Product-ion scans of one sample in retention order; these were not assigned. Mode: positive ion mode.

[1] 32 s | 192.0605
#mz  rel. int.
128.0184  100
146.0288  21
100.0237  15
110.0079  9
151.0343  9
105.0026  8
118.0341  6
86.9921  3

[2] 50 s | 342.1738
#mz  rel. int.
85.0279  100
142.0859  91
129.0539  90
140.1063  70
97.0283  62
145.0498  62
83.0486  55
258.1806  49
300.3460  47
91.8663  46
127.0385  45
205.0983  38
86.9832  37
99.0438  35

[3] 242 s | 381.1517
#mz  rel. int.
363.1451  100
381.1552  97
317.1373  84
345.1322  67
299.1260  59
271.1299  53
317.1007  52
349.1367  47
109.0641  45
363.1069  43
229.1208  42
95.0486  39
257.1158  39
215.1051  38

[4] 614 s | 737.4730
#mz  rel. int.
645.4117  100
165.0902  90
221.1527  87
119.0848  76
203.1422  75
737.4813  75
105.0693  72
145.1003  68
121.1004  64
151.0745  57
133.1003  54
207.1158  53
157.1004  52
261.1615  50

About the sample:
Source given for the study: environmental samples
Instrument: Q Exactive
Study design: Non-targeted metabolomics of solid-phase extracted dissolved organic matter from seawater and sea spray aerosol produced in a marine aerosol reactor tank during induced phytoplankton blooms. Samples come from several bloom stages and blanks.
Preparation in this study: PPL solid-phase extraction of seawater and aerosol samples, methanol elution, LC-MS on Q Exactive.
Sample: extract: PPL solid-phase extraction, methanol elution; time: bloom 3; material: seawater dissolved organic matter
Data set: IIN - MART2018 Sea Spray Aerosol
MassIVE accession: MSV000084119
